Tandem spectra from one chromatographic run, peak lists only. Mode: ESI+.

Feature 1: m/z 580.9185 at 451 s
147.0929 : 13
229.2234 : 12
263.2077 : 15
271.2657 : 14
401.9444 : 13
569.9197 : 16
573.4066 : 15
578.3805 : 12
578.6611 : 15
579.3845 : 100

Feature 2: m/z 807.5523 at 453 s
133.0836 : 54
184.0755 : 38
289.2039 : 38
443.3490 : 46
503.3617 : 52
717.0020 : 40
738.9748 : 62
803.6307 : 39
803.9945 : 38
805.5766 : 100

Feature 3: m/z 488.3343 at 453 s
129.0986 : 18
235.1611 : 15
264.1960 : 16
275.1647 : 22
279.2025 : 18
427.3626 : 17
479.3025 : 15
485.3219 : 16
485.3552 : 44
488.3346 : 100

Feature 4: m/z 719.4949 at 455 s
189.1046 : 39
191.1595 : 36
217.1824 : 47
272.1979 : 36
398.2534 : 39
449.2298 : 33
511.2957 : 41
694.4377 : 36
716.4542 : 52
717.4516 : 100

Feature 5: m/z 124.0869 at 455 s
123.1141 : 14
124.0369 : 9
124.0857 : 100
124.4900 : 5

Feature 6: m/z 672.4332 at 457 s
133.0932 : 19
268.2759 : 17
367.1957 : 18
467.3134 : 21
475.2194 : 22
488.8410 : 18
661.9543 : 20
669.9500 : 28
670.4507 : 35
672.4303 : 100

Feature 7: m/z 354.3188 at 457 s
99.0631 : 7
113.0737 : 4
121.0659 : 5
127.0922 : 4
129.0732 : 6
295.2825 : 7
313.2918 : 8
331.3021 : 41
332.3042 : 8
354.3174 : 100

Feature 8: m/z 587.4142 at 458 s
117.0895 : 2
157.1234 : 1
175.1308 : 2
285.2840 : 1
331.1689 : 2
395.2751 : 1
530.3206 : 1
584.3958 : 2
585.3789 : 2
587.4115 : 100

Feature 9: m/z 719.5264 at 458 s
205.1492 : 3
302.2054 : 2
349.0244 : 2
365.2472 : 2
628.4056 : 2
677.2624 : 2
689.4183 : 2
702.4833 : 2
716.5242 : 3
719.5270 : 100

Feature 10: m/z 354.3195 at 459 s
99.0610 : 21
113.0788 : 13
147.0848 : 14
227.1268 : 9
295.2800 : 19
313.3008 : 24
314.2974 : 9
331.3008 : 82
332.3043 : 23
354.3205 : 100

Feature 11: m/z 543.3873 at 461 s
89.0594 : 83
134.0822 : 41
177.1131 : 43
215.1751 : 36
283.1922 : 44
312.7568 : 39
540.3387 : 66
540.3708 : 86
541.3555 : 45
543.3868 : 100

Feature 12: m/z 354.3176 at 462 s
101.0430 : 9
147.0841 : 9
256.2230 : 9
257.1092 : 9
303.2679 : 8
313.2982 : 32
331.3011 : 55
332.3074 : 20
333.4115 : 11
354.3208 : 100

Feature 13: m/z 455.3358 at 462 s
87.0446 : 20
109.1000 : 29
133.1039 : 23
139.1443 : 16
180.0269 : 27
249.1405 : 20
252.0597 : 21
315.2288 : 18
453.3498 : 21
455.3348 : 100

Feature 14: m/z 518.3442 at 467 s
117.0873 : 18
123.1145 : 28
133.0789 : 32
228.1159 : 23
242.9609 : 18
421.9431 : 20
465.4155 : 18
481.3677 : 65
516.3285 : 40
518.3472 : 100

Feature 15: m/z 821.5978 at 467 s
98.9851 : 5
131.0757 : 4
175.0928 : 4
215.2038 : 5
487.3294 : 6
511.3102 : 5
617.3089 : 4
817.5574 : 4
819.5310 : 9
821.5894 : 100

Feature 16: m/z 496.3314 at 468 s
99.0811 : 6
113.1333 : 6
117.0941 : 7
177.1124 : 8
226.1073 : 5
270.3150 : 6
289.9339 : 5
298.3527 : 6
447.2686 : 5
494.5648 : 100

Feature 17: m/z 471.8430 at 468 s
103.0777 : 83
111.1169 : 84
225.2636 : 70
235.1699 : 83
273.2495 : 71
357.3485 : 77
411.8140 : 71
414.8187 : 74
455.3642 : 100
463.3244 : 99

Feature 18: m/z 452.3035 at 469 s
113.0787 : 15
133.0854 : 11
178.1846 : 11
214.1685 : 13
216.9229 : 15
228.1251 : 11
229.8596 : 12
410.3462 : 14
411.8513 : 13
452.3098 : 100

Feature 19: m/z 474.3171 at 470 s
89.0564 : 76
110.0763 : 66
117.0234 : 85
205.1445 : 100
294.2103 : 99
329.7964 : 75
357.2344 : 80
376.1207 : 77
471.2833 : 97
472.3210 : 69

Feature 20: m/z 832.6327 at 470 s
89.0620 : 9
177.1071 : 10
271.2644 : 6
313.3100 : 6
357.3303 : 9
426.2798 : 6
711.4901 : 7
761.5601 : 7
829.5801 : 10
832.6359 : 100

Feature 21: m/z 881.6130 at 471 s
147.1101 : 7
227.1999 : 12
264.8365 : 5
270.1787 : 7
273.2533 : 5
284.8112 : 7
307.2115 : 5
705.9839 : 6
879.6148 : 13
881.6173 : 100

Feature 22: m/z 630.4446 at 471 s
90.0662 : 66
115.0916 : 67
117.0898 : 100
175.1317 : 92
390.2538 : 70
505.3196 : 66
563.3719 : 64
621.4247 : 69
628.4422 : 84
628.4998 : 67

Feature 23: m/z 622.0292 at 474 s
103.0738 : 11
175.1302 : 16
243.2330 : 12
254.9270 : 8
291.9562 : 12
500.3630 : 11
619.4285 : 16
619.9252 : 49
620.4101 : 24
622.0292 : 100

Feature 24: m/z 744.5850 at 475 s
115.1112 : 100
173.1645 : 43
185.1360 : 41
228.1820 : 53
311.2188 : 49
417.2462 : 47
450.2941 : 43
531.3558 : 47
727.5529 : 68
731.6654 : 43

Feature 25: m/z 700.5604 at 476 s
177.1046 : 29
179.0076 : 28
257.2059 : 17
454.3119 : 17
485.3811 : 20
522.9414 : 22
546.1014 : 18
563.0231 : 18
679.4423 : 20
700.5507 : 100

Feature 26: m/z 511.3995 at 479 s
125.1369 : 21
163.1186 : 21
175.1335 : 25
193.1648 : 23
228.1284 : 21
261.2250 : 100
319.2691 : 56
320.2524 : 22
508.5794 : 52
511.3989 : 31

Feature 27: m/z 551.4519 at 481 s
89.0615 : 90
133.0891 : 100
193.0532 : 52
229.2131 : 56
232.1238 : 48
299.0235 : 51
320.2050 : 52
470.7123 : 45
504.0493 : 43
551.4487 : 99

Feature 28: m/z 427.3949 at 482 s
87.0439 : 41
133.0401 : 40
175.1497 : 36
230.1215 : 39
233.1971 : 42
245.2303 : 35
311.8911 : 35
347.1469 : 35
425.3672 : 37
425.4952 : 100

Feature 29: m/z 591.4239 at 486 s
171.1364 : 3
296.3347 : 3
371.2256 : 3
495.3974 : 3
569.3596 : 4
575.4884 : 3
588.4543 : 9
589.4443 : 8
589.8853 : 3
591.4234 : 100

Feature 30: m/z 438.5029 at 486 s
162.9497 : 6
193.1970 : 3
228.2709 : 4
256.3102 : 4
256.8166 : 3
257.1961 : 7
270.3217 : 8
271.3144 : 5
293.2255 : 4
438.5063 : 100

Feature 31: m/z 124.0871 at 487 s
81.0663 : 6
124.0873 : 100

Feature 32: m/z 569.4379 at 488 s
135.0789 : 20
191.1420 : 20
261.2202 : 100
286.0776 : 19
319.2649 : 51
377.3083 : 36
566.6279 : 48
567.3694 : 22
567.6241 : 24
569.4377 : 66

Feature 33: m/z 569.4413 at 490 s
117.0936 : 7
127.1478 : 7
175.1303 : 16
193.1243 : 8
261.2209 : 100
262.2233 : 15
319.2626 : 47
320.2637 : 15
566.6252 : 10
569.4388 : 24

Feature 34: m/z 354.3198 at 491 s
99.0626 : 5
111.0609 : 5
113.0773 : 11
131.0899 : 8
243.2151 : 5
313.2927 : 17
314.2881 : 4
331.3029 : 56
332.3039 : 13
354.3183 : 100

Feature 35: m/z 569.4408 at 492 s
127.1506 : 9
176.1317 : 9
193.1289 : 10
261.2204 : 100
262.2235 : 16
319.2642 : 43
320.2642 : 16
378.3231 : 12
566.6166 : 17
569.4432 : 15

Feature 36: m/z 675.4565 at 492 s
117.0888 : 92
133.0850 : 89
211.1173 : 35
642.4217 : 100
642.9337 : 97
643.4338 : 79
672.4330 : 67
672.9247 : 35
673.4253 : 39
673.9430 : 44

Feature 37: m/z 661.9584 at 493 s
89.0603 : 41
133.0845 : 69
178.1155 : 26
228.1304 : 27
309.2871 : 56
620.4019 : 40
620.9258 : 36
631.4105 : 32
659.4630 : 41
661.9576 : 100

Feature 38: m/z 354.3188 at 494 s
95.0221 : 8
118.0723 : 7
131.0873 : 10
313.3004 : 12
314.2905 : 11
331.3031 : 100
332.3049 : 18
333.3011 : 10
349.3140 : 7
354.3205 : 96

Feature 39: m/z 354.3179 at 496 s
103.0607 : 12
107.0514 : 5
129.0695 : 5
295.2780 : 10
313.2937 : 12
314.2960 : 12
331.3034 : 56
332.3058 : 13
349.3089 : 7
354.3213 : 100

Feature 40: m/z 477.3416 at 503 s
89.0581 : 100
98.9843 : 72
99.1146 : 45
133.0873 : 47
144.0769 : 41
253.2815 : 42
340.2044 : 48
342.3387 : 72
351.2031 : 64
477.3434 : 91

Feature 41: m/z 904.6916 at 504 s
89.0584 : 4
131.0667 : 3
133.0863 : 13
177.1081 : 6
197.2220 : 4
221.1364 : 3
385.3700 : 3
597.4509 : 4
887.6891 : 5
904.6934 : 100

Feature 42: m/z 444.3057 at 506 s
80.9480 : 14
262.9286 : 14
285.8129 : 15
306.2225 : 15
307.1743 : 17
307.6766 : 19
383.7966 : 13
427.3398 : 15
442.3741 : 13
444.2991 : 100

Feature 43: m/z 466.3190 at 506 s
170.2009 : 95
208.0427 : 60
219.1250 : 100
281.0466 : 33
297.8413 : 49
301.1116 : 82
349.1618 : 84
413.8227 : 100
451.3729 : 87
463.3516 : 56

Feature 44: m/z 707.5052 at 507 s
117.0902 : 6
215.1684 : 3
233.1718 : 3
261.2181 : 3
262.1841 : 3
703.5322 : 3
704.5303 : 10
705.1067 : 4
705.5297 : 6
707.5084 : 100

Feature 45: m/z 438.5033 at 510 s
82.9440 : 5
178.0301 : 4
180.1078 : 6
228.2636 : 5
265.1913 : 4
270.3374 : 6
353.2838 : 5
377.3199 : 4
396.8571 : 4
438.5045 : 100

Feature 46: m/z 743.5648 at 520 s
100.0661 : 14
117.0900 : 30
193.1232 : 32
233.1736 : 40
261.2234 : 100
301.2581 : 17
309.2123 : 36
319.2681 : 54
378.3017 : 23
743.5541 : 20

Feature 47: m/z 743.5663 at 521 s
117.0904 : 14
177.1268 : 18
193.1257 : 16
233.1756 : 25
261.2226 : 100
262.2241 : 19
319.2633 : 67
377.3036 : 14
493.3909 : 20
743.5704 : 38

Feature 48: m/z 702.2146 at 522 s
223.0662 : 36
281.0532 : 39
299.0638 : 28
341.0198 : 24
355.0728 : 63
371.0984 : 100
372.0994 : 34
429.0878 : 32
445.1219 : 68
446.1266 : 22

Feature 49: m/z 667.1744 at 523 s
299.0582 : 20
341.0184 : 29
343.0163 : 20
355.0640 : 32
359.0267 : 19
359.0617 : 23
361.0357 : 18
429.0925 : 100
430.0929 : 19
445.1275 : 27

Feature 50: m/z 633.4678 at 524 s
103.0734 : 5
114.0599 : 4
191.1287 : 4
257.2259 : 4
285.1783 : 5
309.2733 : 5
421.2188 : 5
547.3607 : 8
581.3917 : 6
633.4705 : 100

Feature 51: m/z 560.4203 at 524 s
100.0784 : 37
115.1089 : 53
117.0783 : 33
118.0968 : 42
173.1529 : 100
175.1360 : 76
190.0260 : 42
193.1195 : 47
233.1711 : 84
327.2075 : 32

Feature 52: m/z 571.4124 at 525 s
115.1103 : 54
117.0927 : 46
173.1526 : 83
175.1346 : 32
199.1096 : 33
228.1218 : 100
232.2052 : 30
365.1492 : 29
381.3270 : 28
429.2819 : 34

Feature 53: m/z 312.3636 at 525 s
82.9629 : 10
99.1175 : 8
113.1346 : 8
185.0620 : 8
190.9026 : 8
215.1812 : 7
217.1940 : 8
266.1288 : 6
310.3055 : 28
312.3618 : 100

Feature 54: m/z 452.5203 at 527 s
133.0883 : 14
228.1234 : 44
242.2838 : 26
270.3129 : 20
271.3077 : 16
271.7089 : 21
291.1681 : 20
389.2473 : 17
405.0214 : 16
452.5207 : 100

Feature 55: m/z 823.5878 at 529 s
101.0989 : 3
184.0721 : 3
439.3007 : 3
505.3167 : 4
603.4005 : 5
651.7991 : 3
662.4635 : 4
820.6469 : 7
821.5660 : 7
823.5887 : 100

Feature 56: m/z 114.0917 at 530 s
97.0617 : 19
114.0941 : 100

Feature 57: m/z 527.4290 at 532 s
175.1340 : 9
227.1643 : 13
272.2301 : 9
322.0324 : 12
349.2267 : 11
373.2440 : 10
382.3760 : 8
382.9534 : 9
405.2505 : 15
527.4299 : 100

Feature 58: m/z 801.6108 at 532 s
117.0887 : 17
173.1544 : 13
175.1385 : 12
261.2226 : 100
262.2199 : 36
309.2044 : 16
319.2641 : 68
377.3015 : 25
435.3463 : 11
801.6107 : 23

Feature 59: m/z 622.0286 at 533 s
175.1281 : 8
201.0815 : 8
228.1239 : 19
229.9256 : 6
255.0481 : 6
275.2365 : 12
478.0028 : 7
564.2602 : 8
564.4057 : 6
622.0291 : 100

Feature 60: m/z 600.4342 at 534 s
81.0300 : 76
115.1106 : 83
116.1165 : 32
117.0908 : 44
173.1535 : 100
228.1219 : 49
231.1917 : 37
289.2380 : 42
371.2429 : 43
405.3288 : 40

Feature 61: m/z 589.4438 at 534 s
115.1130 : 23
116.1157 : 24
117.0910 : 100
173.1551 : 90
175.1346 : 68
233.1711 : 51
299.2091 : 28
349.2791 : 25
407.3092 : 25
587.5529 : 79

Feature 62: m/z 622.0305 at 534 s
148.0848 : 12
187.0604 : 14
228.1282 : 18
263.9434 : 12
331.9563 : 19
338.0749 : 12
373.9724 : 19
539.9984 : 21
620.4288 : 18
622.0267 : 100

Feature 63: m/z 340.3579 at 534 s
114.0925 : 16
135.1131 : 9
196.8590 : 9
212.2039 : 9
225.0549 : 11
268.0048 : 11
300.0320 : 20
304.2998 : 9
338.3480 : 32
340.3584 : 100

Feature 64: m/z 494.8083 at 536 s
262.8531 : 65
318.7851 : 79
336.8011 : 71
363.7749 : 75
367.1525 : 62
469.8046 : 64
471.8210 : 76
475.3891 : 100
489.8247 : 62
491.3853 : 66

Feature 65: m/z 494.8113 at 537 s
98.9846 : 63
233.1295 : 49
270.3242 : 45
273.7987 : 57
318.7927 : 71
319.7872 : 48
363.8000 : 69
408.7800 : 57
489.8140 : 65
492.5554 : 100

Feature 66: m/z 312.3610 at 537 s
209.1092 : 24
238.1768 : 15
295.1500 : 21
296.2601 : 13
310.3102 : 13
312.3629 : 100

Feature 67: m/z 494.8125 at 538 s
98.9782 : 55
137.0099 : 45
228.1180 : 100
319.8082 : 92
381.7987 : 84
408.7968 : 92
441.0075 : 45
453.7883 : 54
472.9393 : 45
489.8042 : 49

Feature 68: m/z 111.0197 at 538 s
100.5100 : 100

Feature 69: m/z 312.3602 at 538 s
99.1180 : 3
109.0973 : 16
210.8668 : 9
217.1877 : 12
228.1276 : 13
253.0001 : 9
254.1187 : 10
255.1728 : 10
312.3595 : 100

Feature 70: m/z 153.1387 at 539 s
97.0632 : 29
153.1410 : 100

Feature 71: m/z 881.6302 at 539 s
227.2007 : 7
233.1758 : 4
237.1406 : 4
271.1516 : 4
447.2962 : 4
496.3489 : 6
796.4910 : 4
878.6619 : 5
879.6141 : 6
881.6329 : 100

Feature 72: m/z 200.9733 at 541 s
102.0433 : 89
137.9648 : 66
138.9714 : 76
141.9500 : 63
142.9379 : 85
156.9835 : 76
158.9478 : 74
159.9899 : 71
160.0802 : 68
182.9651 : 100

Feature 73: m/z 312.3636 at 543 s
82.9491 : 20
137.0971 : 13
154.0214 : 12
173.0681 : 13
174.9682 : 20
228.1178 : 15
252.2394 : 16
310.2809 : 22
310.3416 : 16
312.3595 : 100

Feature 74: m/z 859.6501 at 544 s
117.0912 : 25
149.0882 : 13
164.1148 : 16
261.2237 : 100
262.2224 : 28
319.2674 : 43
377.2970 : 23
551.4300 : 19
751.5234 : 11
859.6403 : 15

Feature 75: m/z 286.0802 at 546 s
113.0969 : 16
215.8876 : 17
222.8647 : 15
225.2563 : 16
228.1265 : 100
240.8699 : 17
244.8906 : 28
263.8899 : 23
267.2006 : 15
278.2535 : 14

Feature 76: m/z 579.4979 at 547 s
89.0627 : 9
240.2370 : 7
254.2447 : 8
282.2727 : 18
295.3239 : 7
298.2667 : 8
308.2872 : 7
383.3157 : 7
577.4406 : 9
579.4935 : 100

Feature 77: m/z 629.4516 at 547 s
115.1142 : 17
117.0896 : 27
173.1543 : 100
175.1283 : 21
214.1468 : 18
231.2000 : 45
233.1690 : 32
272.2033 : 25
429.2637 : 22
627.4724 : 30

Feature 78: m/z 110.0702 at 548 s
99.0112 : 23
110.0694 : 100

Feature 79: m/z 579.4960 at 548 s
219.0848 : 9
226.1046 : 7
228.1189 : 9
270.9875 : 8
280.2611 : 6
324.2950 : 6
407.7547 : 6
561.5362 : 7
577.4418 : 12
579.4948 : 100

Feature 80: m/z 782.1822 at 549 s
229.1221 : 47
277.1765 : 22
412.2034 : 19
430.0891 : 19
665.5822 : 21
699.4647 : 20
700.9650 : 24
779.5500 : 64
780.5315 : 21
782.1842 : 100

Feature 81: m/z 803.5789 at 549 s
101.0953 : 29
115.1113 : 100
117.0886 : 31
159.1367 : 20
173.1541 : 85
175.1401 : 32
231.1939 : 32
233.1722 : 29
272.2011 : 23
330.7469 : 24

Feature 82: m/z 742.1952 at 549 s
148.0651 : 70
233.1709 : 52
239.0976 : 60
299.0596 : 62
341.0123 : 100
355.0723 : 43
415.0397 : 49
429.0798 : 92
503.1120 : 89
555.8665 : 56

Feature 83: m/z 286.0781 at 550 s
139.1490 : 20
197.1110 : 23
226.1006 : 19
228.1233 : 100
245.8806 : 32
261.9001 : 28
263.8927 : 23
268.1416 : 20
284.2253 : 21
284.3295 : 28

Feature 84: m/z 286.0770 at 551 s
116.9705 : 27
186.9925 : 21
199.8946 : 23
216.8835 : 28
217.8810 : 28
220.8705 : 22
228.1182 : 100
228.8924 : 22
232.8650 : 29
241.1768 : 29

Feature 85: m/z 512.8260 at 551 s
98.9845 : 27
133.0853 : 29
228.1213 : 100
274.8050 : 52
332.1786 : 28
363.8330 : 37
383.7865 : 41
471.7971 : 31
475.0413 : 30
510.8197 : 39

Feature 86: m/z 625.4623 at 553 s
101.0733 : 7
198.1481 : 8
228.1163 : 22
411.9977 : 8
561.6975 : 9
622.0439 : 11
622.5279 : 8
623.0341 : 12
623.4407 : 7
625.4634 : 100

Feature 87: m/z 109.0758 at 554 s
108.0783 : 14
109.0768 : 100
109.3776 : 4

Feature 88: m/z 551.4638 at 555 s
173.0923 : 16
228.1230 : 38
252.9258 : 19
282.2738 : 25
310.0870 : 13
355.0815 : 13
535.6855 : 14
540.0167 : 13
549.3633 : 13
551.4638 : 100

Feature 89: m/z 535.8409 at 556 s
274.7975 : 45
282.2809 : 95
316.7984 : 76
363.7816 : 48
381.8006 : 58
453.7899 : 50
471.7916 : 100
472.7893 : 80
487.8052 : 70
489.8075 : 56

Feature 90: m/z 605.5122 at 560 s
228.1177 : 16
318.2115 : 7
339.1187 : 7
359.2732 : 6
451.2978 : 7
463.2099 : 6
498.4124 : 8
546.7440 : 9
603.4323 : 6
605.5084 : 100

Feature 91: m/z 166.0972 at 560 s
124.0886 : 39
166.0949 : 100

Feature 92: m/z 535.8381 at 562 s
274.8019 : 83
281.2932 : 31
282.2791 : 83
283.2783 : 30
299.3014 : 40
408.7888 : 57
409.7962 : 28
453.7905 : 65
489.8000 : 100
512.8233 : 29

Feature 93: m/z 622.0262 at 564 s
228.1205 : 15
259.1552 : 10
269.9479 : 12
298.3478 : 10
336.3171 : 10
344.1991 : 10
433.3297 : 10
531.3856 : 10
539.9926 : 11
622.0298 : 100

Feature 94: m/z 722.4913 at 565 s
383.1389 : 34
439.2023 : 47
440.2036 : 22
495.2637 : 68
551.3258 : 48
607.3902 : 62
608.3969 : 30
663.4562 : 100
664.4533 : 45
685.4373 : 35

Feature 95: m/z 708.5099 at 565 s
327.0762 : 28
383.1373 : 27
439.2008 : 54
495.2632 : 51
496.2593 : 22
551.3284 : 50
607.3895 : 62
608.3906 : 23
663.4514 : 63
708.5141 : 100

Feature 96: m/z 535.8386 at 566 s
228.1158 : 32
282.2821 : 56
316.7934 : 43
318.7880 : 47
363.7945 : 51
408.7829 : 66
453.7820 : 42
471.7943 : 35
489.8077 : 100
512.8187 : 48

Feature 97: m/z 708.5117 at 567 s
383.1438 : 36
439.2004 : 60
495.2655 : 41
496.2693 : 40
551.3257 : 87
552.3330 : 41
607.3897 : 67
608.3953 : 26
663.4531 : 85
708.5125 : 100

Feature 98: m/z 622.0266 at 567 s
219.0335 : 18
249.1123 : 15
281.2473 : 16
298.3586 : 18
364.9981 : 18
497.2527 : 15
499.4215 : 15
540.0112 : 19
619.4050 : 24
622.0277 : 100

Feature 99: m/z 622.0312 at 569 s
176.0910 : 16
206.1316 : 12
229.1229 : 12
274.9382 : 16
290.9347 : 13
300.3738 : 12
330.9588 : 15
405.9673 : 12
475.9876 : 15
622.0314 : 100

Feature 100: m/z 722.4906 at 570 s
383.1448 : 34
384.1395 : 51
439.2000 : 40
440.2106 : 42
495.2707 : 34
551.3361 : 41
607.3876 : 76
663.4523 : 100
664.4583 : 77
685.4425 : 88

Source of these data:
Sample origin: Homo sapiens
Acquired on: maXis
Preparation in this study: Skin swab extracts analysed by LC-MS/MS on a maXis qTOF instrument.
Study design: Skin swab extracts from human subjects, including lesions, were analysed by LC-MS/MS for untargeted metabolomics. Swabs were arranged on two plates, with blanks, pooled QCs, saline and lotion controls.
Material: skin swab extract
Data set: skin swabs
Accession: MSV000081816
